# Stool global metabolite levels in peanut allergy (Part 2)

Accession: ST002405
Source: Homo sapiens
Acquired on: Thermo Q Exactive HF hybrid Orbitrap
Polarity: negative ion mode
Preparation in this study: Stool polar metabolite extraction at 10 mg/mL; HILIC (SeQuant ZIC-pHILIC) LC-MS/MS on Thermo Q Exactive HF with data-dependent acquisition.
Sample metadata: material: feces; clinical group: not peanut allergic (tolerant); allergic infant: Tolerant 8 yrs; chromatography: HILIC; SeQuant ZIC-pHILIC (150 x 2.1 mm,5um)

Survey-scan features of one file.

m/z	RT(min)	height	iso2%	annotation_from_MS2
101.041	3.93	1.8e6	-
101.078	3.93	1.7e6	-
165.978	3.95	3.9e6	5
131.097	3.95	6.7e5	-
91.021	3.97	2.5e6	-
101.078	4.00	2.2e6	-
101.078	4.02	2.5e6	-
154.087	4.02	5.6e5	-
101.041	4.04	2.5e6	-
101.078	4.04	2.3e6	-
115.039	4.06	1.0e6	-
131.044	4.06	5.7e5	-
131.097	4.08	4.4e5	-
101.041	4.10	2.9e6	-
101.078	4.17	3.2e6	-
109.029	4.17	3.5e5	-
101.079	4.22	2.8e6	-
91.054	4.26	1.5e7	-
135.044	4.28	2.2e7	-
191.057	4.28	4.2e5	-
101.060	4.30	2.8e8	-
255.088	4.30	4.7e5	-
150.030	4.32	3.6e5	-
101.042	4.34	3.1e6	-
158.082	4.34	1.0e6	-
101.301	4.34	4.1e5	-
100.819	4.34	4.1e5	-
101.079	4.47	2.8e6	-
190.054	4.51	9.8e6	-	N-acetyl-dl-methionine, C7H13NO3S [M-H]-
198.077	4.51	5.2e5	-
125.035	4.51	4.6e5	-
188.092	4.53	6.4e5	-
103.065	4.55	5.3e5	-
101.042	4.57	2.6e6	-
315.124	4.57	4.4e5	-
101.078	4.59	2.5e6	-
117.078	4.59	3.8e5	-
188.035	4.59	3.7e5	-
149.027	4.61	1.6e7	-
121.029	4.61	4.7e5	-
241.083	4.61	3.7e5	-
117.032	4.65	4.0e5	-
114.936	4.67	3.7e5	-
101.042	4.69	8.9e5	-
117.077	4.69	4.1e5	-
151.023	4.69	3.7e5	-
117.055	4.78	3.5e7	-
188.092	4.80	7.9e5	-
198.040	4.80	4.2e5	-
91.021	4.82	1.7e6	-
87.059	4.82	4.0e5	-
144.066	4.84	2.9e6	-
87.059	4.87	8.6e5	-
117.078	4.89	3.5e5	-
120.020	4.91	3.4e5	-
87.029	4.94	2.2e6	-
87.058	4.94	8.2e5	-
125.035	4.98	1.6e7	-
87.059	5.00	3.3e6	-
285.171	5.00	2.1e6	-
119.016	5.02	1.7e7	-
87.030	5.02	2.7e6	-
87.059	5.04	5.0e6	-
87.030	5.04	1.2e6	-
126.038	5.04	3.5e5	-
87.029	5.11	6.4e6	-
195.066	5.11	1.6e6	-
186.022	5.11	5.4e5	-
121.012	5.11	3.6e5	-
112.985	5.11	3.6e5	-
144.066	5.13	2.8e6	-
87.059	5.18	7.4e6	-
201.124	5.24	8.5e5	-
117.055	5.24	7.2e5	-
87.044	5.26	5.5e8	-
235.072	5.26	3.5e5	-
87.054	5.31	4.0e5	-
87.059	5.34	7.3e6	-
87.029	5.34	6.2e6	-
147.065	5.36	1.1e6	-
231.135	5.36	8.1e5	-
196.061	5.38	3.5e5	-
87.029	5.41	2.8e6	-
184.061	5.43	6.6e6	-
87.059	5.43	3.5e6	-
165.055	5.43	2.8e6	-
87.059	5.43	1.3e6	-
172.110	5.43	9.0e5	-
345.228	5.43	7.6e5	-
112.985	5.43	4.0e5	-
234.611	5.43	3.4e5	-
316.082	5.43	3.3e5	-
87.030	5.45	2.7e6	-
234.611	5.45	3.4e5	-
238.072	5.48	6.6e5	-
122.024	5.52	7.4e6	-
156.066	5.52	3.5e5	-
87.059	5.59	6.4e5	-
204.066	5.61	6.2e6	-
190.051	5.61	1.4e6	-
